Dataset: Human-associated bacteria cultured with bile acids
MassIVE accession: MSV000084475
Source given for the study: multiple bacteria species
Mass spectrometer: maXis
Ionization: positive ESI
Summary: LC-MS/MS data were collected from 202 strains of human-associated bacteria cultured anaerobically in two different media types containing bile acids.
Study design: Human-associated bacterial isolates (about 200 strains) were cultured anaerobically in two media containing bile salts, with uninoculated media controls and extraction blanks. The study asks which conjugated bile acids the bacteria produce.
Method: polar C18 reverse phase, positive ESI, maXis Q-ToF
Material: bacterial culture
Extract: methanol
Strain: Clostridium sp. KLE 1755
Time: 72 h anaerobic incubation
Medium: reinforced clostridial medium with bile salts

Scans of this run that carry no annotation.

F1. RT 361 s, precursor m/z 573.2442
82.9449:67 170.8987:73 181.0837:67 182.0341:78 250.9675:107 253.9162:91 254.1174:80 261.1867:87 262.0699:80 280.1373:87 298.9087:93 316.9032:93 326.8585:98 357.2252:160 398.8532:73 415.2838:71 416.2920:62 431.2403:75 437.2696:999 438.2680:111 444.5211:89 449.2631:124 450.2517:69 456.9413:84 468.2710:84 475.0521:107 480.2459:64 493.3298:89 495.2361:87 502.0401:91 505.2563:71 506.2549:67 507.2651:91 524.1913:82 526.2272:91 529.2421:124

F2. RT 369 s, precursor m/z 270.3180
86.0620:117 103.0152:86 109.1015:81 123.0459:128 146.0717:93 149.0157:86 154.9683:121 164.9161:86 170.0613:119 187.2336:121 189.0271:119 202.0883:102 203.0429:81 230.1160:93 250.0091:78 262.9435:64 270.3170:999

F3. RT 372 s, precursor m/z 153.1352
83.0601:82 84.9589:121 95.8938:88 110.0620:115 111.0809:118 122.0211:93 136.0772:115 153.1389:999

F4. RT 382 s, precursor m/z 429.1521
82.0746:103 90.9769:999 101.0631:93 111.0782:95 121.0295:152 128.9540:186 151.0285:95 154.9885:88 158.9695:116 166.0623:108 169.0140:83 171.1201:103 180.1750:157 184.8893:142 185.1521:83 186.8825:95 186.9432:54 210.1389:95 226.9037:108 226.9533:59 243.1780:116 247.8759:93 260.9737:98 261.7764:93 265.2551:52 311.2943:338 312.2999:214 349.1827:103 355.2700:88 358.0999:90 361.2319:88 371.1549:95

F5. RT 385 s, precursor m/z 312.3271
83.0621:106 88.0773:168 102.0981:87 111.0432:91 149.1332:85 163.1521:66 184.8926:130 237.1165:87 268.2681:96 272.1673:83 310.1524:45 310.2259:64 312.3300:999

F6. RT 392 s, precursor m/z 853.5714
80.9489:134 112.0805:129 158.9680:92 200.9470:89 205.9535:92 216.9472:81 218.9151:113 226.9479:231 264.9243:52 284.9585:87 305.9002:73 310.9344:107 312.9365:81 321.1646:84 353.2686:58 353.9251:110 378.9174:181 380.9209:79 388.8564:107 414.0622:84 429.1180:71 437.1249:79 498.8541:157 555.2084:52 579.9846:139 582.8843:199 583.8796:76 623.3340:66 637.9625:71 648.0504:113 653.9871:71 715.1177:58 721.0087:89 849.5487:92 853.5800:999

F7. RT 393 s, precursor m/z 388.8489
94.0347:136 167.0557:128 169.0506:108 184.8905:428 208.0405:177 223.0608:384 224.0590:69 225.0433:999 227.0195:85 227.0484:220 247.1447:51 248.1719:61 252.0567:82 262.8664:77 272.0363:64 281.0539:182 282.0500:161 285.0049:85 299.0605:825 300.0663:377 301.0623:136 305.0672:92 324.0720:77 368.3927:72 381.3464:95 387.2347:61

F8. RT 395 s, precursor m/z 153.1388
91.0427:54 94.0655:43 96.0781:59 98.0833:136 99.0907:38 110.0613:50 124.0980:50 124.1127:48 125.1070:47 153.1404:999

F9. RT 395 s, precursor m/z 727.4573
90.9784:104 119.0866:75 135.0021:146 158.9638:198 199.1376:81 253.8781:67 254.1339:67 254.9161:108 257.0733:87 258.9281:90 293.0998:81 296.8857:119 320.8607:250 323.1639:79 335.1650:77 336.9219:90 347.1684:77 361.3195:79 388.8503:112 393.1554:96 425.8000:100 433.2924:73 437.1870:71 471.1918:77 477.2113:100 497.8246:81 507.2695:77 545.2409:96 620.8649:69 681.2756:133 685.4335:96 686.4457:75 724.0043:75 724.4904:102 725.5185:102 727.4611:999

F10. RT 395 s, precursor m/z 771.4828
128.9551:56 140.0696:67 154.9717:59 174.9494:43 218.0754:38 226.9518:260 244.2146:54 257.8943:57 284.8145:67 294.8644:204 321.1522:56 321.2568:59 321.8669:43 341.2612:66 357.2809:156 358.2943:74 360.8644:72 362.9288:148 364.8677:54 368.8914:92 374.9672:64 430.9150:41 437.2018:76 454.7766:35 509.8507:54 565.0468:54 632.9998:48 638.7822:48 641.0563:41 690.3554:79 700.9847:56 707.2062:41 751.1804:100 763.7211:53 767.5635:53 771.4836:999

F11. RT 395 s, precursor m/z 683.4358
128.9557:74 132.9913:104 142.9712:88 158.9635:108 163.1535:70 172.9780:68 174.9506:50 184.8900:70 216.9256:54 223.0652:66 226.9560:48 266.1091:110 271.2017:72 310.9371:56 339.9512:88 342.8639:56 345.2392:52 352.8063:58 353.3078:66 355.2659:78 356.0627:80 356.2697:60 359.0256:70 373.2336:74 391.2300:68 417.9265:48 432.8563:78 435.2158:82 455.2226:48 470.7186:54 505.9275:84 597.1877:62 680.9346:88 681.2650:66 681.4735:64 683.4332:999

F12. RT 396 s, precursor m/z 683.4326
90.9764:43 120.9886:44 135.1152:52 139.1501:46 140.0693:44 174.9580:60 220.9561:45 223.0648:44 224.8766:44 226.9474:116 243.1166:52 257.1888:53 257.9704:41 264.9317:56 265.1068:31 292.8680:45 296.8891:45 299.1724:36 344.7735:47 345.2377:41 347.1554:44 352.1976:81 352.9153:53 352.9503:30 362.8534:31 386.7713:30 388.8566:60 451.9780:43 466.8881:48 495.2165:41 498.9650:47 597.3121:40 600.9750:31 613.3380:53 681.1910:38 683.4371:999

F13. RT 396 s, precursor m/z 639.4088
90.9772:126 128.9548:66 129.9548:48 189.0574:48 190.9420:41 209.0179:31 223.0580:32 226.9551:196 230.9689:75 244.9457:72 303.1450:60 310.2316:38 310.9281:53 311.3012:50 324.8403:35 378.8878:67 387.2038:50 430.6693:156 437.2729:39 438.1992:64 446.8977:51 505.2746:44 565.2579:34 571.3660:47 637.4357:55 639.4097:999

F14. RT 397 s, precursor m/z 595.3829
111.1178:41 113.0581:28 128.9567:41 158.9575:28 160.9305:35 166.9366:35 184.1071:26 190.9281:24 200.9529:46 217.0770:23 226.8772:40 226.9486:34 243.1224:21 252.8816:64 253.8736:29 268.8484:29 280.9261:28 287.0533:34 302.0120:35 302.8569:21 312.3309:55 320.8629:65 344.7993:35 365.1331:29 388.8474:30 390.2080:35 398.3474:29 504.2761:31 509.2730:50 531.3571:34 592.4380:32 592.5635:33 593.3270:34 595.3835:999

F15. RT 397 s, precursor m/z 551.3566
91.0551:65 128.9546:49 149.0552:60 155.0803:69 200.0963:67 200.9549:59 202.0751:51 216.9257:118 218.9212:42 219.1006:78 226.8718:74 259.1154:52 263.1671:49 279.2828:78 282.8915:52 302.9126:65 344.1030:83 437.2554:52 438.2686:51 465.2331:41 474.3604:41 487.7326:33 494.0042:46 530.4857:60 547.1677:36 548.3524:46 549.4274:46 551.3555:999

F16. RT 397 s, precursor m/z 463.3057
120.9886:95 123.0407:122 128.9569:95 171.0650:72 184.8948:98 233.1086:83 279.3499:48 280.2474:107 284.8138:83 285.0177:93 289.0211:74 293.1649:76 305.1755:102 402.3267:93 405.2625:48 407.2091:69 432.2999:76 445.2964:55 446.2078:76 461.3914:83 463.3007:999

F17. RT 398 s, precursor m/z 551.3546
90.9770:83 99.0847:72 145.0974:71 151.9999:54 180.9838:56 184.8806:93 226.9617:66 229.0574:84 259.1191:74 270.3128:59 324.8560:59 333.2039:71 345.2334:189 348.3815:39 354.9822:59 407.1754:39 417.1695:57 437.2337:89 437.2606:130 438.2618:120 465.2563:35 469.2822:47 480.2676:54 481.1050:49 493.3333:51 534.4598:54 546.3723:40 551.3570:999

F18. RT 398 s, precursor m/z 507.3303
90.9762:70 121.0385:102 127.0360:42 133.9904:60 155.0708:94 184.8884:58 213.9440:70 232.9162:62 254.8953:56 264.9314:66 293.1698:54 325.2899:56 419.2247:80 421.2284:74 437.1908:153 489.3295:98 504.3692:40 504.4516:72 505.0982:68 507.3258:999

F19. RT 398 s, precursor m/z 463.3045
83.0589:109 91.9877:94 103.0384:82 127.0400:217 163.1516:106 184.8927:84 195.0993:121 195.1746:72 197.1348:58 198.1907:157 217.0734:106 252.8821:106 266.9919:77 280.1516:125 346.8788:63 377.1917:63 391.1635:80 415.8778:80 428.3125:63 463.3009:999

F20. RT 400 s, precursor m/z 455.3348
109.1032:15 128.9533:12 135.8606:19 175.1503:19 184.8909:116 186.9185:25 200.1990:23 223.0918:17 225.0618:14 240.1204:23 259.0528:24 283.2632:47 284.8121:22 293.1312:14 313.2064:24 315.1972:38 320.8622:20 329.2077:21 437.2191:13 439.3339:12 452.1288:27 455.3336:999

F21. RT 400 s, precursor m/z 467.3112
117.0935:81 120.0835:65 140.1080:97 178.0102:146 208.9890:146 210.1469:78 238.0532:68 240.2364:110 247.1054:52 269.9874:78 270.0169:73 286.0346:73 306.0314:89 350.1108:107 352.8024:92 423.2118:68 464.2527:97 467.3120:999

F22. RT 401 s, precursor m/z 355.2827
78.9819:87 79.9856:67 81.0729:106 85.1023:85 90.9789:127 95.0175:85 101.0346:101 102.0431:85 103.0133:108 105.0676:120 115.0562:256 118.9717:74 131.0486:74 133.0714:97 137.0620:85 149.0703:87 151.1519:104 157.1047:143 165.0968:99 168.8969:58 173.1152:85 184.9547:76 230.1345:87 243.2142:92 294.8626:69 311.3531:53 316.2772:69 335.1810:71 351.3048:131 355.2796:999

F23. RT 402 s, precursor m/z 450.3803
149.0273:450 181.0272:464 182.0690:295 201.0496:549 266.8497:506 284.8598:689 310.3440:478 313.0609:900 315.1978:999 336.1293:478 337.1917:310 337.2375:492 346.7856:506 361.2705:577 363.3265:563 403.1777:788 447.3356:380

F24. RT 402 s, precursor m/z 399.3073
90.9806:85 111.1214:103 251.0341:74 332.1785:58 397.2446:112 399.3092:999

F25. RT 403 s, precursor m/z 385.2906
83.0878:71 139.0715:58 146.0303:55 148.9317:57 184.8899:130 383.2741:198 385.2944:999

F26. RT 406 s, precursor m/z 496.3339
83.0611:80 90.9781:526 158.9643:999 160.1221:73 162.9982:87 184.0726:59 185.8911:59 191.0298:89 217.1140:94 226.9533:469 227.9550:96 294.8736:114 315.1564:112 337.1966:75 358.1114:59 370.7818:62 370.9618:55 420.1232:64 441.2935:87 450.3097:117 457.3449:71 460.8486:57 489.3195:62 493.2137:96 493.3139:62 494.2190:80 494.2815:110 496.3311:375

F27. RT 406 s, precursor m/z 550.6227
106.9636:62 150.1622:62 217.0820:71 221.1418:100 226.1813:65 258.9233:45 274.9191:80 278.9064:56 288.9187:62 299.2758:64 308.9012:42 315.2047:100 324.8478:60 343.2248:100 382.1701:65 394.2610:58 405.2720:47 437.2546:67 438.2687:62 476.2719:60 483.3120:60 487.2754:69 490.3251:58 492.2160:45 540.8884:55 550.6293:999

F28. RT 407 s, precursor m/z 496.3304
90.9780:214 132.0168:58 158.9653:815 159.9691:54 189.1289:63 200.9515:102 226.9514:999 237.1100:71 240.2259:78 249.1966:76 252.8802:63 253.8781:67 255.0687:98 362.7940:54 433.2992:48 437.2556:43 453.2567:63 477.2095:58 493.2102:59 493.2478:102 493.4682:41 496.3282:591

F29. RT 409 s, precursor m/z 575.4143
90.9787:97 111.0049:87 128.9539:111 133.9830:76 177.0688:104 184.8930:95 223.1560:65 231.0765:74 231.1012:74 251.1504:76 284.8575:61 307.8793:72 308.0064:104 320.8756:80 321.1129:72 323.8718:91 323.9532:175 343.3822:69 346.7885:139 347.7938:61 348.7822:80 369.8821:95 371.1679:67 404.3157:76 425.1119:65 436.9721:80 437.2754:100 438.2745:78 458.7989:74 462.0070:61 478.1924:67 517.3382:72 570.2114:63 572.9940:89 573.4852:74 575.4128:999

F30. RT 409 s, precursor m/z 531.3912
90.9766:693 111.0435:550 122.9447:367 125.0972:357 159.0043:347 171.1191:418 190.9224:438 191.0280:418 192.9252:326 200.9743:999 213.1064:296 226.9494:367 252.9448:326 256.9534:469 272.2954:224 282.8174:459 282.9308:224 283.2588:418 286.2455:306 287.3002:622 289.2701:377 326.8944:520 349.2028:571 363.2014:265 372.9500:377 415.1847:286 461.2660:428 463.8054:326 473.2885:306 481.8086:418 485.1389:347 488.1524:214 496.3050:418

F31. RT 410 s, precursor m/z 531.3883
90.9758:121 91.9794:66 123.0432:78 123.1156:52 158.9625:99 184.8878:157 192.1448:54 200.9548:117 263.1066:48 283.2638:124 284.2639:69 311.2916:43 331.1907:60 345.2572:87 360.8653:48 415.1979:58 418.9574:61 450.9725:42 453.2433:69 471.3271:49 484.2488:43 497.2887:48 499.2686:72 515.2113:52 523.1873:69 529.4101:64 529.5306:33 531.3872:999

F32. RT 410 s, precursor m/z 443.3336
95.0914:87 128.9524:52 131.0673:48 147.0660:85 164.9290:49 174.0158:63 207.0302:37 226.9501:60 304.8542:49 316.0772:46 329.1695:52 361.0215:43 374.2400:76 384.3359:37 385.1867:45 396.3769:46 439.1996:37 441.4217:57 443.3323:999

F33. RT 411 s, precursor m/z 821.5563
90.9768:92 158.9644:139 174.9515:79 237.0237:79 276.9005:79 325.0337:92 335.2541:66 337.9344:90 362.9199:68 366.9121:95 373.2260:103 377.2480:73 378.9096:62 388.8480:59 404.9095:86 413.2641:79 419.0089:77 462.9045:77 491.8714:64 514.9061:64 544.8261:77 547.0649:62 550.9932:62 556.8857:68 574.7001:106 587.1822:62 637.1241:66 657.4160:66 682.9737:106 683.9276:79 697.3619:86 741.0543:88 763.6047:73 779.9975:101 817.6996:62 821.5547:999

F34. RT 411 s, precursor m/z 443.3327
80.9467:63 128.9554:46 211.0042:63 239.0254:70 248.0606:105 250.1797:80 251.1248:59 251.2014:103 262.8706:78 265.8295:135 311.2914:59 441.2890:57 441.3390:135 443.3359:999

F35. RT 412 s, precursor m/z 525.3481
90.9767:99 125.0612:137 128.9507:86 131.0302:86 184.8867:216 206.9726:99 218.9263:127 251.0943:118 252.8792:328 261.1014:83 282.2588:67 283.2702:105 320.8648:130 321.8711:172 337.1645:83 343.1010:105 348.3008:64 386.1928:76 389.9915:70 395.2292:80 405.2202:105 412.3292:73 412.8326:99 454.2781:89 479.5022:207 494.2672:127 522.3435:153 522.5977:649 523.3263:80 523.4021:124 523.6080:239 525.3552:999

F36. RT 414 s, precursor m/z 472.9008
90.9774:156 91.0569:116 132.9683:114 135.0037:109 163.1092:79 176.0574:79 186.0412:92 191.0209:126 198.9584:82 200.9537:868 226.9577:96 290.9697:67 329.1653:54 345.2407:59 407.0428:119 411.2430:101 415.1585:62 425.3202:87 470.1703:121 471.2866:62 471.3327:999

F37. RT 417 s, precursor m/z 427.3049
90.9778:932 132.0052:35 158.9655:985 162.9990:79 167.1069:70 171.0015:70 173.1314:60 184.8855:58 189.0130:75 226.9511:451 229.9614:47 242.8450:46 293.1247:68 301.1368:109 301.2825:35 310.8322:67 311.2931:67 313.9642:60 315.1244:40 316.1319:70 359.1458:56 370.1771:46 378.2543:72 397.1414:40 425.2839:262 427.3035:999

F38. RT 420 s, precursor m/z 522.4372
122.9503:209 140.0653:218 140.1129:95 158.9608:191 163.1008:145 184.8925:999 184.9766:250 198.9919:209 216.9258:141 237.1085:182 252.8821:477 252.9624:145 253.8734:150 254.9862:154 284.0549:200 286.3117:272 298.3470:200 357.1534:309 437.2074:100 442.8001:245 455.2818:150 457.3148:136 475.3309:191 478.3796:109 506.2963:136 516.3168:195 519.4084:123 520.4521:250

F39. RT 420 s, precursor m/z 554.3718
90.9780:34 95.1039:29 134.1037:54 148.9554:46 158.9648:45 175.0319:46 200.9513:97 216.9260:94 219.0967:46 221.1171:37 225.1108:57 226.9551:157 238.0808:52 252.8783:57 255.0606:36 268.0885:68 284.9136:56 294.9339:49 306.9914:37 308.0187:57 311.2933:134 326.9019:38 334.1775:53 336.9288:46 342.9164:46 352.2222:56 421.1491:58 442.1029:54 484.0898:40 511.2664:38 550.6400:50 551.2902:62 551.6333:999 552.3571:31 552.6407:172 554.3751:873

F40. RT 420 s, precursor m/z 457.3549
119.0348:52 130.0607:37 136.9679:52 164.9619:43 167.9915:35 182.8957:38 184.8917:136 184.9864:47 185.8878:64 186.9951:58 253.8766:39 267.1200:42 303.8626:45 331.1380:24 383.1192:46 387.1866:24 454.4989:42 455.2737:37 455.3467:57 457.3505:999
